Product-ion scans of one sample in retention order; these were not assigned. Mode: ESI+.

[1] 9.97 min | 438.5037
80.9722 = 6%; 98.9845 = 60%; 116.9879 = 7%; 234.0520 = 8%; 268.1742 = 8%; 288.2014 = 8%; 319.1966 = 6%; 379.2094 = 6%; 436.3993 = 48%; 438.5051 = 100%

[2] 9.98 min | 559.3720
87.0422 = 21%; 117.0940 = 7%; 499.3641 = 8%; 515.3076 = 10%; 519.2606 = 7%; 521.2599 = 10%; 556.4107 = 10%; 557.3896 = 9%; 557.4478 = 7%; 559.3783 = 100%

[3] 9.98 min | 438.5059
85.0997 = 5%; 87.0420 = 6%; 98.9824 = 41%; 100.9863 = 10%; 111.1128 = 5%; 116.9945 = 5%; 214.2572 = 5%; 240.1505 = 5%; 436.3928 = 35%; 438.5037 = 100%

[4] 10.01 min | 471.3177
99.0473 = 77%; 121.1004 = 91%; 123.1152 = 66%; 157.1783 = 57%; 185.1377 = 73%; 382.3268 = 61%; 468.4048 = 66%; 469.2184 = 98%; 469.3321 = 100%; 469.4196 = 98%

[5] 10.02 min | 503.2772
111.1173 = 25%; 125.0997 = 31%; 130.8652 = 35%; 207.2115 = 32%; 322.2514 = 33%; 436.9701 = 35%; 457.2787 = 100%; 473.3735 = 27%; 501.3344 = 45%; 501.3788 = 35%

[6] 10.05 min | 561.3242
87.0456 = 6%; 90.9745 = 4%; 282.2791 = 10%; 457.2643 = 7%; 469.3111 = 5%; 499.4291 = 5%; 515.3140 = 15%; 559.3842 = 65%; 559.5135 = 27%; 561.3250 = 100%

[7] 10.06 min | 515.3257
274.2805 = 65%; 285.1845 = 57%; 355.7938 = 51%; 374.2589 = 61%; 405.2740 = 49%; 416.3547 = 55%; 470.4114 = 53%; 470.9907 = 53%; 512.4410 = 100%; 512.4922 = 59%

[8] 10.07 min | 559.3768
87.0415 = 7%; 457.2739 = 9%; 516.3163 = 7%; 527.5035 = 7%; 556.3735 = 11%; 556.4214 = 11%; 556.4528 = 9%; 557.3716 = 13%; 557.4780 = 11%; 559.3776 = 100%

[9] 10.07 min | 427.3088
165.0907 = 100%; 173.0988 = 67%; 177.0864 = 62%; 191.0223 = 56%; 191.1122 = 65%; 197.0772 = 56%; 219.1480 = 54%; 303.2054 = 77%; 305.1737 = 58%; 409.2037 = 67%

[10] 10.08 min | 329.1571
111.0776 = 11%; 111.1153 = 10%; 133.0032 = 8%; 137.0646 = 14%; 158.9603 = 5%; 165.1097 = 7%; 226.2607 = 9%; 305.9856 = 16%; 311.1705 = 11%; 329.1578 = 100%

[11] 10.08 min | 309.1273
241.1740 = 5%; 265.2646 = 9%; 267.0187 = 7%; 268.3065 = 21%; 290.1132 = 6%; 290.1984 = 6%; 307.1818 = 11%; 309.1305 = 100%

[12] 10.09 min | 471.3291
121.0850 = 5%; 133.0872 = 6%; 327.1555 = 5%; 345.1458 = 5%; 423.3443 = 5%; 468.4221 = 8%; 468.5475 = 9%; 468.8337 = 7%; 469.2122 = 6%; 471.3307 = 100%

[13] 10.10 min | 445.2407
187.0373 = 6%; 310.1428 = 3%; 317.2137 = 4%; 357.1849 = 4%; 399.2404 = 9%; 400.2345 = 7%; 442.7633 = 5%; 443.2285 = 4%; 443.3345 = 11%; 445.2395 = 100%

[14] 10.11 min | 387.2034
164.1468 = 8%; 241.0344 = 6%; 327.2950 = 7%; 341.1891 = 7%; 341.2226 = 11%; 342.1994 = 8%; 359.6808 = 10%; 385.1511 = 7%; 385.2558 = 49%; 387.2018 = 100%

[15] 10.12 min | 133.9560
104.9513 = 5%; 105.9517 = 12%; 121.9635 = 5%; 123.9635 = 100%; 133.9582 = 63%

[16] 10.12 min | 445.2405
121.0970 = 4%; 149.0924 = 4%; 177.1404 = 6%; 242.9168 = 4%; 299.1395 = 4%; 399.2323 = 9%; 442.0853 = 5%; 443.2930 = 20%; 443.3280 = 19%; 445.2392 = 100%

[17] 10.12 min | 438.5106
98.9849 = 59%; 159.1080 = 9%; 164.1139 = 12%; 177.1637 = 10%; 307.1488 = 9%; 308.2379 = 23%; 397.3717 = 11%; 411.3027 = 9%; 436.2675 = 8%; 436.3920 = 100%

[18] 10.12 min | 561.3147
204.1898 = 6%; 282.2838 = 9%; 348.1905 = 5%; 457.2702 = 7%; 515.2789 = 6%; 519.2601 = 7%; 536.8746 = 7%; 558.5143 = 7%; 559.3826 = 100%; 559.5141 = 29%

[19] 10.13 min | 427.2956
90.9747 = 70%; 163.1137 = 100%; 163.1437 = 52%; 165.0877 = 74%; 175.0716 = 70%; 177.0919 = 50%; 205.1334 = 57%; 248.1774 = 78%; 303.2234 = 59%; 425.2101 = 63%

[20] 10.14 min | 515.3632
116.0672 = 6%; 228.2414 = 7%; 256.2659 = 12%; 512.4014 = 9%; 512.4411 = 10%; 512.5018 = 7%; 513.3737 = 9%; 513.4178 = 7%; 513.5068 = 9%; 515.3581 = 100%

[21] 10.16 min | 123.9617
83.0583 = 2%; 104.9594 = 3%; 123.9630 = 100%

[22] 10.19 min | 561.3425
189.1663 = 6%; 214.1545 = 7%; 310.3158 = 5%; 324.0036 = 8%; 515.3207 = 10%; 519.2601 = 11%; 547.1829 = 6%; 559.3351 = 8%; 559.3857 = 100%; 559.5153 = 17%

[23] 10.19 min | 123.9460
100.9435 = 100%

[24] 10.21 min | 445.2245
146.0896 = 15%; 227.9477 = 15%; 259.1645 = 21%; 297.1665 = 16%; 334.2549 = 15%; 382.9857 = 16%; 429.4001 = 23%; 442.4159 = 16%; 443.2512 = 14%; 443.3346 = 100%

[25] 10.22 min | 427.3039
119.0806 = 5%; 151.1440 = 5%; 171.1419 = 4%; 175.0735 = 4%; 179.0722 = 5%; 201.1646 = 6%; 301.2972 = 6%; 346.9653 = 4%; 425.2753 = 8%; 427.3073 = 100%

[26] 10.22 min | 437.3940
98.9827 = 100%; 195.1835 = 5%; 236.7959 = 7%; 421.3692 = 5%; 437.3945 = 22%

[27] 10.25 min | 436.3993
98.9825 = 100%; 436.3958 = 36%

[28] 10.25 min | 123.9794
100.9476 = 100%; 113.1413 = 95%; 121.9652 = 82%

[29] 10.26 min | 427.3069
101.0587 = 78%; 103.0748 = 73%; 165.0880 = 100%; 217.1787 = 46%; 345.0122 = 54%; 386.9850 = 62%; 421.8864 = 57%; 425.2013 = 59%; 425.2924 = 70%

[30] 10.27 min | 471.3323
105.0705 = 6%; 138.1328 = 5%; 141.1666 = 5%; 241.1527 = 5%; 264.9597 = 4%; 431.9935 = 5%; 468.4024 = 5%; 469.4093 = 7%; 469.4492 = 6%; 471.3289 = 100%

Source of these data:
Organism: Homo sapiens
Acquired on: maXis
Study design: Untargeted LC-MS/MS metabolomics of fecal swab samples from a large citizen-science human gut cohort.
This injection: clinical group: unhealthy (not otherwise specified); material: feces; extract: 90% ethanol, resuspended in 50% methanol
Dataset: AmericanGut3K dataset
